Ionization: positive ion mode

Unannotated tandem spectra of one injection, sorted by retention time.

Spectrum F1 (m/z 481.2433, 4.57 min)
481.2432 999
479.2549 394
479.3324 220
463.3020 210
445.2978 177
191.1443 160
121.1000 150
151.1141 144
427.7414 144
445.3304 134
463.3445 130
161.0985 127
431.2532 127
228.1322 120
176.0729 117
377.1961 117
461.2782 117
299.1866 114

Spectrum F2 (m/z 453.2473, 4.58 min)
453.2492 999
451.2619 517
451.3069 185
125.0937 142
450.9444 115
227.1264 109
115.0763 95
145.0998 95
450.9093 86
351.2119 80
169.1097 76
135.1127 72
370.2233 72
191.1058 68
370.1021 68
417.3119 68
175.1373 66
328.8278 66

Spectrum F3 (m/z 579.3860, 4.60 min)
577.3288 999
133.0843 767
89.0584 452
173.1153 373
363.2148 293
519.2924 250
131.0658 213
98.0632 195
485.2814 195
268.1576 192
267.1482 185
540.3741 185
249.1400 181
267.1801 181
576.3438 174
204.1019 170
146.0907 166
250.8336 166

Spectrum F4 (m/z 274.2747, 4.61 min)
274.2773 999
244.0718 106
228.7691 92
171.2160 80
256.2647 79
203.1779 73
121.0977 71
201.1349 69
106.0808 65
109.1014 65
256.0379 65
99.0389 61
165.1259 61
252.1240 59
248.1347 57
93.0710 55
255.2252 51
264.1081 51

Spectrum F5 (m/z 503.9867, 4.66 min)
501.2951 999
133.0846 682
184.1296 624
109.0748 595
502.3191 595
502.2859 586
147.0949 528
159.0608 528
155.0959 471
441.2772 442
89.0567 432
179.0714 413
335.2396 413
167.1091 394
147.1177 375
415.1609 375
158.0974 355
255.1459 355

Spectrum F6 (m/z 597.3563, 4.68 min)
597.3534 999
595.3248 346
133.0836 336
595.3561 325
594.3362 278
169.1192 191
161.1171 181
595.2493 170
152.1112 160
186.1372 157
190.1269 155
191.1277 155
103.0352 150
541.3143 139
178.1125 134
175.0821 131
594.2932 131
143.1023 129

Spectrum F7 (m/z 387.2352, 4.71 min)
387.2351 999
119.0828 87
175.0701 85
328.2308 64
333.2076 60
385.2133 60
288.9707 57
105.0701 54
175.1059 54
177.0484 54
294.0850 54
190.0652 47
168.0902 44
339.1520 43
113.0680 41
149.1043 41
340.1942 41
365.1837 41

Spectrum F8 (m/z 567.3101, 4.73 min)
565.3676 999
564.3586 873
567.3184 744
565.2664 362
89.0574 296
177.1133 265
133.0842 249
265.1765 205
135.1154 183
131.0632 173
341.1813 170
173.1196 158
191.1245 158
137.0540 151
166.0898 151
249.1057 151
311.1968 151
376.1801 151

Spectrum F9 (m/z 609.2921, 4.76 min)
609.2910 999
133.0855 452
606.4047 212
177.1108 190
115.0713 174
124.0803 145
607.3837 114
89.0568 113
607.2826 105
607.3217 90
125.0952 88
102.0664 87
117.0929 85
339.1777 82
589.3299 76
606.3575 75
145.0897 73
184.1204 73

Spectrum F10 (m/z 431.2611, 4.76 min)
431.2558 999
133.0635 939
297.1320 342
429.2676 255
411.2773 227
429.2235 178
184.0769 134
268.1018 126
134.0659 107
174.0948 101
428.4413 101
181.1246 99
206.9667 99
109.0652 93
127.1096 93
244.1722 93
249.1152 93
180.0709 88

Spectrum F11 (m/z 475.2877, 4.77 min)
475.2892 999
473.2481 84
473.2847 78
133.1024 72
89.0645 45
217.0904 41
119.1031 40
111.0766 39
115.0763 39
226.0803 39
248.7669 38
364.6849 38
163.1439 36
173.0958 36
323.1521 36
177.1655 35
263.1614 35
387.0070 35

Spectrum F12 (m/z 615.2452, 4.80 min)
615.2438 999
133.0848 624
261.0398 507
89.0587 402
613.3218 330
247.0216 315
267.9420 312
213.1136 258
613.2534 249
225.0219 216
87.0460 207
369.2030 207
427.1346 186
539.2751 180
187.0018 174
246.9238 174
613.3604 174
143.1036 165
